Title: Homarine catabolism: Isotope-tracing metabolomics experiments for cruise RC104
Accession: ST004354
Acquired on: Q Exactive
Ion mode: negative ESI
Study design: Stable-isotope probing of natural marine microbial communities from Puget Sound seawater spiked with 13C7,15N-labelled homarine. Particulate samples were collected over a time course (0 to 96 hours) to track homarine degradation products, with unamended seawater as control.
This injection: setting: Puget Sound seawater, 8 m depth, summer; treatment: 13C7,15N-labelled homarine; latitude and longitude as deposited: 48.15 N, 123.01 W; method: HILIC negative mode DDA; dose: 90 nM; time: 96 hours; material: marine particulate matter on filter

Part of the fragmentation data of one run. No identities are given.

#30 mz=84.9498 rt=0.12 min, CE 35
84.9499 100
68.9550 5

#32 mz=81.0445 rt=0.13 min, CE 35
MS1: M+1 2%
81.0446 100
65.0133 19
64.0180 5

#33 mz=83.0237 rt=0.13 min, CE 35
83.0238 100
66.9580 94

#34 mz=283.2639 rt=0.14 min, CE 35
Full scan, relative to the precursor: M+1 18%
283.2641 100

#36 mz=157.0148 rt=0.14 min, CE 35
157.0151 100
130.0399 69
93.0526 62
65.0133 24
90.9701 23
115.0289 16
92.0493 15
91.0289 9
89.0132 9
79.9798 6
74.9924 6
78.9721 5
116.0244 5
116.9275 3

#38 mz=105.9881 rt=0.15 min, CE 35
65.0133 100
64.0180 81
59.9953 67
105.9883 9
79.0289 4

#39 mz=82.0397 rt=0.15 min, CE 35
82.0398 100
66.9580 42
66.0085 12
65.9973 9
64.0181 7

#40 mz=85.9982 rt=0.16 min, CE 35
85.9983 100
71.0160 1

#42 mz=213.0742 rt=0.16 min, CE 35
213.0779 100
64.9690 21
149.1154 13
63.9612 10
147.0998 8
142.0041 4
141.0005 4
93.0526 4
92.0493 3
136.0426 3
157.0152 2
156.0113 2
137.0461 2
148.1121 2
65.9684 1
66.9648 1

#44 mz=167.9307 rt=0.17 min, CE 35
82.9529 100
61.9871 71
81.9519 7

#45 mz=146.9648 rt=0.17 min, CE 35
61.9871 100
105.0445 7

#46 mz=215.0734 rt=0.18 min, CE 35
215.0736 100
66.9648 23
149.1155 13
65.9570 12
147.0999 8
144.0081 5
143.9997 5
93.0527 3
142.9962 3
138.0385 3
92.0494 3
139.0419 2
159.0110 2
158.0074 1
64.9691 1

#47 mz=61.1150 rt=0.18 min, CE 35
60.9919 100

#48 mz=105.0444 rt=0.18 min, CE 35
105.0446 100
64.0180 28
59.9953 8
65.0132 6
78.0336 2

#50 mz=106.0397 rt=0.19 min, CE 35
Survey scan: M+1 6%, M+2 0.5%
106.0398 100
65.0133 14
64.0180 11
59.9953 8
79.0290 1

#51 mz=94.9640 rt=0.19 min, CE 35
76.9688 100

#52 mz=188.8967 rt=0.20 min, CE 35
82.9529 100
56.9946 13

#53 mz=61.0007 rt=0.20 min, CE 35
60.9919 100

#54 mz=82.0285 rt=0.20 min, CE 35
82.0286 100
66.9580 40
66.0085 13
65.9973 11
64.0181 5
66.0165 2
53.0607 2

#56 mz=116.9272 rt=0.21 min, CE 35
116.9273 100
99.9245 20
90.0085 2

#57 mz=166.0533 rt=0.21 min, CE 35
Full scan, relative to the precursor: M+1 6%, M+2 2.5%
166.0534 100
79.9561 46
80.9639 4

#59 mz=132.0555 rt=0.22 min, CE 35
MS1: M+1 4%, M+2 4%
91.0289 100
132.0556 99
67.0289 72
105.0445 33
81.0445 22
65.0132 20
64.0180 8
77.0132 6
50.0023 5
93.0001 5

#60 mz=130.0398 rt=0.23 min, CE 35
130.0399 100
65.0132 33
89.0133 18
103.0288 6
88.0181 3
59.0038 3
60.9710 2
53.0459 2

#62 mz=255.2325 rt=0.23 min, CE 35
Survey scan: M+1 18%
255.2327 100

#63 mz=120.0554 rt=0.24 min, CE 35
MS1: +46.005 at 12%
120.0555 100
79.0289 4
61.9871 3
65.0133 2
79.9561 2
105.0320 2
77.9887 1
113.8497 1
79.0513 1

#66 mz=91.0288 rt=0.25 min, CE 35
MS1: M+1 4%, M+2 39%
91.0289 100
50.0024 22
74.9895 8
64.0180 5
65.0132 3
75.9609 1
59.9660 1
64.0054 1

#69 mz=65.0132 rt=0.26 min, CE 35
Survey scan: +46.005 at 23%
65.0133 100
64.0054 3
64.9690 1

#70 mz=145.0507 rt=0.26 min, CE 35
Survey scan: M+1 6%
118.0398 100
145.0509 27
77.0133 8
100.9245 5
65.0133 5
91.0289 4

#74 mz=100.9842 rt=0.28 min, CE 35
56.9946 100
60.9919 62
74.9926 59
84.9501 28
58.0286 22

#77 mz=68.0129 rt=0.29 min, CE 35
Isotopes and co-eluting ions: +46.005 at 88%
68.0130 100
50.0024 34
65.9974 4

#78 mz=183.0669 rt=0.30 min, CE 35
183.0668 100
115.9195 96
156.0558 67
143.0478 57
76.9902 21
65.0134 19
142.0397 17
157.0511 15
130.0403 15
61.9872 15
82.9529 14
142.9622 12
89.0135 12
94.9188 10
123.0075 10
138.9091 10
115.0286 10
84.0250 8
57.0317 8
110.9273 7

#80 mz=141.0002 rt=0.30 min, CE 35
74.9925 100
63.9612 35
141.0003 31
99.0551 15
114.0084 12
93.0332 10
82.9529 8
73.0177 6

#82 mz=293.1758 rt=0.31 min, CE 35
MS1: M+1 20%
221.1541 100
236.1050 79
220.1463 46
293.1775 27
61.9871 14
71.0126 9
146.9649 6
192.1149 6

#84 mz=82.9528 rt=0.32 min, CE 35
82.9529 100
66.9580 6

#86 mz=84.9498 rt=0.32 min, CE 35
84.9499 100
68.9550 6

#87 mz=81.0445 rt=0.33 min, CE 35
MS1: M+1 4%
81.0445 100
65.0132 20
64.0180 5

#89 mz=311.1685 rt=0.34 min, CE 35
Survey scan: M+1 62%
311.1685 100
183.0112 16
82.9529 13
188.9385 10
204.9126 6
206.9489 5
184.0191 3
166.0534 3
302.0218 3
56.9946 2
61.9871 2
216.0095 1
178.8714 1
96.9053 1
56.9775 1
188.9025 1
188.8885 1
102.8841 1
51.8995 1

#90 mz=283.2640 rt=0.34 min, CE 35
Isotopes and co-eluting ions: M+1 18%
283.2640 100

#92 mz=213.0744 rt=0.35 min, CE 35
213.0779 100
64.9690 21
149.1154 12
63.9612 9
147.0998 7
142.0042 5
141.0005 3
92.0493 3
93.0526 3
136.0427 3
157.0151 3
65.9684 2
148.1120 1
156.0116 1
137.0463 1

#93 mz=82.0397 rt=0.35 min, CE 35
82.0398 100
66.9580 53
66.0086 14
65.9973 10
64.0181 6
66.0168 3
65.0132 2

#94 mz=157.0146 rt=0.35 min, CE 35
157.0151 100
93.0527 58
130.0399 44
90.9701 24
65.0133 16
92.0493 13
115.0290 13
91.0288 6
74.9926 5
79.9800 5
89.0133 5
78.9722 5
116.0243 3

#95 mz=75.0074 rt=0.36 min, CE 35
75.0075 100
59.9661 15
72.9917 4
71.3205 3
50.4296 3
51.6980 3
51.0006 3

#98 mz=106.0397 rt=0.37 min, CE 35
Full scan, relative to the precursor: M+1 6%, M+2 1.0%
106.0398 100
65.0133 15
64.0180 12
59.9953 8
79.0288 1

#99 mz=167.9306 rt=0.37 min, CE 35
82.9529 100
61.9871 74
81.9519 7

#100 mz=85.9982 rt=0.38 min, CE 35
85.9983 100
62.0518 3
63.0685 3
53.0209 2

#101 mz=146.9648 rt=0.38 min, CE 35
61.9871 100
105.0446 6

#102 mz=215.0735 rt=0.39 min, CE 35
215.0736 100
66.9649 21
149.1155 14
65.9570 10
147.0999 8
143.9998 5
93.0527 5
144.0080 4
142.9964 4
138.0385 2
92.0492 2
159.0105 2
139.0419 2
158.0072 2
171.0192 1

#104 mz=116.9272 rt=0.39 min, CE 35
116.9273 100
99.9245 22
90.0085 2

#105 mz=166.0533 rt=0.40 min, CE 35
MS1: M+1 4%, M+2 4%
166.0534 100
79.9561 50
80.9639 4

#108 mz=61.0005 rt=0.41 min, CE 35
60.9919 100

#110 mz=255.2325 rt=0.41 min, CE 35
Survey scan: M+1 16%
255.2327 100
